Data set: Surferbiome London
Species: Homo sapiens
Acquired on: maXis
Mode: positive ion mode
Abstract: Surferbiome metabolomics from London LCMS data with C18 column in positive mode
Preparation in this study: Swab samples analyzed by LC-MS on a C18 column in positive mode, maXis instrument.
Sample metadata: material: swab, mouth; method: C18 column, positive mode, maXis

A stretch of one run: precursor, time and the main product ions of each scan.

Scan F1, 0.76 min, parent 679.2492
strong (>30%): 337.1067 365.1359 366.1392
medium (5-30%): 243.1018 338.1082 367.1419
weak (<5%): 355.2156

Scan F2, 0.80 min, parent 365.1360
strong (>30%): 365.1382
medium (5-30%): 125.0576 125.0931 139.0369 147.1157 149.0703 162.0768 181.0666 183.0960 185.0782 202.0507 205.1053 206.1058 207.0711 233.0723 243.1047 265.1678 303.1659 318.1568 319.1569 330.1565 363.2249

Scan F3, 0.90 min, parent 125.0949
strong (>30%): 125.0960
medium (5-30%): 80.0483 83.0424 96.0861 97.0679 98.1036 106.9889 107.0862 108.0878

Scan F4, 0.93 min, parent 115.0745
strong (>30%): 97.0640 115.0745
medium (5-30%): 86.0932 96.0490 97.9891 98.0937

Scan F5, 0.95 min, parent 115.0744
strong (>30%): 97.0649 115.0737
medium (5-30%): 96.0782

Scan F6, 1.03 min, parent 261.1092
strong (>30%): 99.0331 105.0302 129.0999 136.1154 137.0959 143.1049 163.1084 167.0800 167.1018 168.1352 181.0505 191.1097 199.0975 207.1416 217.0679 225.1473 227.0213 227.1292 227.1631 243.1387 243.1594 259.1900

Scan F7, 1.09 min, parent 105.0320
strong (>30%): 77.0375 100.0186 105.0300
medium (5-30%): 97.9834

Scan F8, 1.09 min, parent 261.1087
strong (>30%): 86.0969 99.0765 101.0591 105.0292 108.0937 114.0875 128.0652 129.0727 130.0456 143.1032 144.1075 160.0735 161.1366 169.1210 174.0789 179.1030 185.1035 198.0916 198.1168 203.0378 242.1414 261.1092

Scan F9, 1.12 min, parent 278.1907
strong (>30%): 105.0668 278.1915
medium (5-30%): 100.1102 104.0525 105.0304 117.0661 118.0933 134.0131 151.0718 165.0895 180.1128 182.9706 191.0601 191.0846 196.0658 197.0112 233.1298 241.1064 258.1036 260.1594 261.1239 261.1529

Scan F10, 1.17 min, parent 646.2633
strong (>30%): 149.0588 315.1202 337.1053
medium (5-30%): 136.0202 150.0653 172.1200 289.0328 305.1380 321.1310 330.0982 332.1544 333.1567 333.1913 334.1447 376.2155 413.1300 421.1799 441.1185 483.1435 484.1314 497.2131 553.0539

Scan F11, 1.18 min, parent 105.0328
strong (>30%): 105.0325
medium (5-30%): 75.9613 81.0312 95.0483 97.0275

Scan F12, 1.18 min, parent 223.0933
strong (>30%): 90.0517 97.9677 108.0855 120.0817 139.0344 142.9858 144.1457 159.9734 177.1002 179.1084 204.1014 204.1724 207.1459 212.0581 213.0609 215.1114 223.0966
medium (5-30%): 95.0599 102.9443 147.0721 166.0882 176.1038

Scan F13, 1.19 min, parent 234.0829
strong (>30%): 114.0557 118.9430 129.0343 151.0034 155.0706 175.1480 178.0538 179.0047 179.1031 181.0851 192.0560 199.0721 202.0477 205.0738 206.0571 207.0311 214.9990 215.0968 217.1951 219.1506 229.0744 234.0826

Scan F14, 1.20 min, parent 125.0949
strong (>30%): 125.0954
medium (5-30%): 81.0688 83.0486 84.9534 97.0608 105.0709 106.9929 107.0835 108.0297 109.0984 115.0045 116.0600 120.0774 120.9809

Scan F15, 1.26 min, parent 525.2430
strong (>30%): 337.1044 365.1383 366.1411
medium (5-30%): 126.8310 134.0430 147.0312 181.0879 214.1301 218.1483 260.2157 273.0358 276.1255 294.8680 311.1469 316.0645 337.1968 338.1088 339.1634 351.0500 362.1911 365.1888 377.1030

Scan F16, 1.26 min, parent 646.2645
strong (>30%): 149.0591 315.1200 337.1015
medium (5-30%): 98.9441 105.0322 149.0920 150.0627 246.0017 265.1513 283.0923 283.1707 284.1501 291.0235 294.0119 297.0019 301.1649 305.9582 332.1458 337.1457 338.0990 362.9633 441.2357

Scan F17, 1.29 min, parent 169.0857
strong (>30%): 97.9893 109.0266 109.0621 110.0660 111.0084 116.9676 124.0148 125.0618 128.0157 130.0456 131.0837 141.0557 141.0858 142.0616 153.0893 154.0253 155.0558 167.0850 169.0895
medium (5-30%): 109.8847 151.0766

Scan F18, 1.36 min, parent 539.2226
strong (>30%): 225.1103 337.1037 338.1076
medium (5-30%): 90.0536 95.0871 126.0509 195.0873 202.2258 209.1102 223.1022 226.1177 227.1237 236.9790 259.2098 337.0545 353.0716 359.1899 365.1414 366.1395 380.9693 456.1833 521.1872

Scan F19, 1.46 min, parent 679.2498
strong (>30%): 337.1046 365.1367 366.1393
medium (5-30%): 338.1065 367.1482
weak (<5%): 292.1569 339.1107

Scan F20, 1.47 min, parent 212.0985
strong (>30%): 105.0331 149.0588
medium (5-30%): 87.0883 94.9513 97.0294 100.0703 106.0378 110.0326 125.0573 131.9955 135.0389 135.0874 150.0619 153.0031 160.9902 166.1202 169.0874 170.0555 172.0991 177.0630 193.1179 196.0961

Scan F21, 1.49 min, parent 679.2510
strong (>30%): 337.1040 365.1358
medium (5-30%): 243.0919 338.1093 366.1384 367.1404
weak (<5%): 163.0701

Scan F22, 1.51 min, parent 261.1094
strong (>30%): 143.1042 261.1074
medium (5-30%): 86.0969 95.0502 101.0571 119.0905 125.0918 132.1002 140.0865 144.1075 155.0756 171.0837 175.7879 176.0384 181.0972 182.0897 184.0854 202.0957 203.0490 207.1403 239.0704 245.0986

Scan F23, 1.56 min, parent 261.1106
strong (>30%): 86.0987 95.0851 99.0469 125.0907 129.0908 132.0995 137.0259 143.1051 147.0793 162.9636 180.0861 188.0932 190.1215 203.1256 207.1368 209.0842 223.0967 242.1707 243.0393 243.1199 244.1115 261.1144

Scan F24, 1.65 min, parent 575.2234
strong (>30%): 261.1098 337.1022 365.1367
medium (5-30%): 149.0603 185.0792 204.0161 261.1462 262.1119 272.1035 291.1148 315.1249 325.0398 337.1562 338.1061 347.1425 351.0758 367.1313 368.8147 378.1264 415.0827 450.2457 572.2484

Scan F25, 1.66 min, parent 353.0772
strong (>30%): 99.0765 101.0582 116.0663 138.9664 142.1218 143.0689 149.1064 156.1120 163.0371 167.0670 183.0977 195.0982 209.1186 246.1013 267.1390 287.2343 315.1532 320.0667 334.3081 341.0952 351.2095 351.2658

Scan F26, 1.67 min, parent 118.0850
strong (>30%): 118.0869
medium (5-30%): 89.8895 94.9978 100.0723 101.0222 102.0527

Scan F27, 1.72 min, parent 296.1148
strong (>30%): 107.0834 108.9991 109.9972 135.1152 136.9328 137.0445 142.9668 142.9977 151.0742 152.0580 182.0115 183.0189 183.0996 185.0765 233.0758 259.1712 261.1848 268.0789 277.2231 279.1368 279.1660 296.1141

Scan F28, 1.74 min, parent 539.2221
strong (>30%): 337.1027
medium (5-30%): 182.0092 188.0715 191.0024 225.1085 225.1382 327.1219 338.1076 352.0705 385.2178 478.0929
weak (<5%): 190.1462 195.0594 208.1024 223.1294 253.0350 267.1652 283.1458 297.1218 321.0991 371.1282 519.2058

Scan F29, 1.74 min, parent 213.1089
strong (>30%): 105.0327 149.0609 150.0651 213.1120
medium (5-30%): 86.0932 88.0725 97.0667 103.0411 103.0734 106.0349 107.0896 109.0424 117.0687 124.0480 129.9890 135.0774 137.0562 151.0685 155.1078 169.0850 194.1305 195.1118

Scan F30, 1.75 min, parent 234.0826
strong (>30%): 234.0797
medium (5-30%): 76.0618 113.0580 133.0047 137.0539 139.0344 141.0481 159.0641 163.0753 163.1109 173.0027 178.0857 182.9760 195.0955 199.0974 201.1107 210.1462 210.9538 215.0735 217.1076 219.1212 230.9889

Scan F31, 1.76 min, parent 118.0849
strong (>30%): 99.9472 118.0850
medium (5-30%): 108.9304

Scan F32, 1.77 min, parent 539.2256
strong (>30%): 337.1062
medium (5-30%): 105.0364 126.0632 149.0581 183.9966 221.0737 225.1114 239.1383 309.0538 323.2330 338.1068 339.1062 353.0793 354.1222
weak (<5%): 127.1066 180.9704 242.1479 249.0323 287.1135 297.1357 327.1834 366.1422

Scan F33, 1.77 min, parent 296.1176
strong (>30%): 97.0276 108.9948 112.0900 149.0581 156.1098 166.0872 182.0118 183.1039 209.1678 221.2008 222.0560 294.1841
medium (5-30%): 102.0910 127.0707 197.1111 211.1071 237.1505 260.2095 267.0518 278.1742 279.0833 279.2793

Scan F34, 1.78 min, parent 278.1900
strong (>30%): 91.0543 105.0302 118.0905 126.1210 129.0797 134.0592 145.0471 159.0994 165.0921 167.1058 175.0404 179.0847 183.1025 191.0850 194.1251 207.1545 217.0226 226.1208 233.1303 259.1108 262.1241 278.1929

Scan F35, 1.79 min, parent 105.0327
strong (>30%): 105.0327
medium (5-30%): 103.8682 104.0709 104.0891 105.0699

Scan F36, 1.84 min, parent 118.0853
strong (>30%): 83.8923 118.0850

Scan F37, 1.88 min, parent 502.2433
strong (>30%): 188.1274
medium (5-30%): 115.1114 142.1213 149.0579 173.1229 182.1217 189.1316 190.1419 237.0705 246.1293 282.1722 285.2467 297.0804 329.1562 337.1013 409.0944
weak (<5%): 171.0992 186.0757 187.9432 209.1243 311.0905 465.1980

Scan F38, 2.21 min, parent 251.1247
strong (>30%): 251.1255
medium (5-30%): 94.0720 126.0954 127.0750 132.0915 138.0960 138.1404 143.0047 156.0996 169.0202 172.1040 178.0697 196.1074 206.1540 214.1299 215.1246 217.1060 227.1319 230.1134 233.1236 234.1505 235.1076

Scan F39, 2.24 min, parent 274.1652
strong (>30%): 97.0999 101.0578 109.0278 123.0735 128.0695 137.0538 154.1191 181.0825 197.0885 201.0627 201.1360 213.0899 218.1600 219.1387 237.1513 241.1094 251.0184 255.1230 256.1902 257.2069 260.0745 274.1646

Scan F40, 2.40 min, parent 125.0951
strong (>30%): 107.0825 125.0945
medium (5-30%): 85.9715 91.0523 93.0299 97.0646 103.9673 106.9908

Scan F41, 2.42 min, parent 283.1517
strong (>30%): 283.1521
medium (5-30%): 99.0441 111.0442 112.0867 129.0547 137.0631 137.0957 151.0497 155.1176 167.1088 169.0642 177.1364 179.1057 187.1075 189.0868 197.1370 209.1198 219.1495 236.1243 242.0486 265.1407 267.1566

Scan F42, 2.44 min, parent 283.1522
strong (>30%): 283.1514
medium (5-30%): 99.0417 109.9659 121.8373 133.0849 135.0829 146.0805 169.1060 183.0996 187.0369 189.0959 189.1251 209.1146 231.1333 240.1675 247.1368 248.1669 252.0903 264.2036 265.1409 270.3260 281.1350

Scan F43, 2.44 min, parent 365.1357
strong (>30%): 365.1373
medium (5-30%): 113.0664 136.0587 167.0694 185.1371 189.0896 197.1136 209.0739 231.0945 248.1518 283.1824 310.1762 311.1937 330.1596 333.2115 345.8513 347.1629 347.3130 350.1602 350.2049 357.6842 363.1914

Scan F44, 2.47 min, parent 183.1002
strong (>30%): 123.0795 165.0903 183.0995
medium (5-30%): 97.0608 107.0534 109.0631 109.0984 114.9640 119.0862 124.0834 125.0526 125.1027 139.0391 143.1095 146.1286 159.9682 162.9738 164.1127 166.0793 167.1082 170.0608 181.0531

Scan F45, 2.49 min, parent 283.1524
strong (>30%): 283.1505
medium (5-30%): 95.0467 165.0988 167.0719 167.1045 177.1249 183.0996 203.1342 205.1194 206.1113 221.1148 223.1310 233.1328 235.1372 249.1474 251.0879 264.0293 265.1391 266.1465 267.1242 267.1576 281.1382

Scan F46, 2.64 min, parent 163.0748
strong (>30%): 105.0324 163.0775
medium (5-30%): 96.8885 99.0825 102.9462 103.0551 106.0348 108.0854 109.1005 109.1171 109.9888 112.9860 122.0985 134.0107 135.0390 135.1129 140.0676 145.1202 146.0589 147.0552 149.0094
weak (<5%): 119.0904

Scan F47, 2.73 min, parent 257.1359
strong (>30%): 257.1368
medium (5-30%): 99.0402 101.1269 103.0733 105.0687 109.0692 111.0789 123.0778 143.0974 155.1299 160.1161 163.0786 169.0847 169.1364 199.0938 223.1308 235.0790 238.1441 239.1283 239.1481 240.1600 241.1560

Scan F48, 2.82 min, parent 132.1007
strong (>30%): 86.0947 113.9607 132.1011
medium (5-30%): 86.1149 87.0958 113.9940 114.9662 116.8407

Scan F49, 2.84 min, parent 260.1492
strong (>30%): 99.0449 101.0573 108.0771 125.0936 139.1094 147.1106 149.0949 165.1328 167.1064 179.1063 181.1247 183.1004 189.0895 207.1016 208.1134 209.1537 225.1118 225.1480 227.1293 243.1194 243.1631 260.1460

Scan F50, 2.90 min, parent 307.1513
strong (>30%): 307.1531
medium (5-30%): 123.1175 138.1109 148.0744 161.0931 161.1213 176.1120 177.0075 179.0710 181.1224 186.0919 193.0461 193.1194 209.1214 215.1228 215.1462 236.1745 271.1566 287.1163 288.2052 290.1678 305.1526

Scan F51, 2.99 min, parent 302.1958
strong (>30%): 109.0485 112.1087 142.0857 151.1131 174.0499 188.0908 189.0975 189.1260 209.1165 249.1898 256.1856 265.1425 267.1595 267.1896 269.1016 283.1563 291.1000 293.6776 302.1987
medium (5-30%): 125.0617 137.0607 213.1680

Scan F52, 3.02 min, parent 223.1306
strong (>30%): 223.1303
medium (5-30%): 85.0634 105.0688 106.0369 109.0610 132.0778 137.0538 139.0766 149.0980 153.1360 161.0968 165.0894 177.0578 179.1243 203.0642 205.0481 205.1664 206.1169 208.1281 213.8595 214.1677 219.0652

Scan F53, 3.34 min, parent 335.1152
strong (>30%): 230.0696
medium (5-30%): 105.0319 106.0353 149.0577 150.0604 160.9873 197.0137 207.0502 217.1295 231.0753 232.0679 267.0539 285.0628 286.0723 299.2021 319.1871
weak (<5%): 86.9344 109.0661 131.8653 152.1142 162.0891 176.0737

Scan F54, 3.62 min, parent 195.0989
strong (>30%): 93.9083 99.0430 105.0730 107.0876 109.0238 111.0799 113.0622 131.0838 135.0406 136.0458 137.0947 149.0958 150.0864 151.1110 153.0943 171.9742 176.0490 177.1294 178.1362 179.0766 179.1032 195.0999

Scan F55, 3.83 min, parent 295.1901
strong (>30%): 93.0709 99.0455 121.0617 121.1011 127.0772 157.0472 174.1458 176.0488 183.1345 195.0426 197.1164 201.1219 206.1254 209.1141 215.0734 219.1788 222.1370 225.1649 237.1471 241.0745 277.2232 279.1891

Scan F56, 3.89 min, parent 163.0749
strong (>30%): 105.0302 163.0763
medium (5-30%): 97.9874 109.0943 119.0883 125.9861 131.0487 135.0876 146.1046 148.1100 151.0303 160.0710

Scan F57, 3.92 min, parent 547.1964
strong (>30%): 337.1053
medium (5-30%): 181.0477 209.2013 233.0785 234.0792 243.1541 321.1674 331.1525 335.1847 336.1883 338.1071 339.1092 451.2842 508.2531 529.2640 544.3315 545.3278
weak (<5%): 133.0896 230.1407 256.1910 283.2294 290.9489

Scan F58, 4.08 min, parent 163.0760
strong (>30%): 105.0328 163.0762
weak (<5%): 106.0365

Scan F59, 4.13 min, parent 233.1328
strong (>30%): 233.1340
medium (5-30%): 91.0495 105.0695 106.0738 115.0024 117.0698 121.1013 146.8722 153.0648 162.0009 176.0886 179.0889 190.0745 191.0879 197.0081 200.1198 207.0571 209.0642 214.1680 217.0752 218.1102 222.9900

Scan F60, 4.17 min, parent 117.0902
strong (>30%): 116.0642 116.9676 117.0870

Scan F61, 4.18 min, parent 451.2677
strong (>30%): 451.2661
medium (5-30%): 145.1020 163.0733 189.1136 208.0593 227.1260 239.1306 245.1340 251.1238 291.1559 295.2231 309.1667 335.1783 336.1883 371.2085 415.2467 431.2564 433.2544 434.2500 449.2076 449.2517 449.2974

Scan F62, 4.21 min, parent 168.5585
strong (>30%): 105.0337 109.0258 109.0570 109.1027 113.9666 123.0428 123.0803 124.0791 128.9870 129.0367 141.0547 150.0596 151.0854 151.1452 160.9929 167.0184

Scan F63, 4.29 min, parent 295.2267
strong (>30%): 107.0829 125.0951 133.0987 139.1135 147.1145 171.1008 276.2348 277.2167 278.1408 278.2158
medium (5-30%): 109.1026 121.0982 141.0938 153.0893 161.1278 163.1105 175.1120 216.1477 259.1352 259.2083 276.2010 277.1777
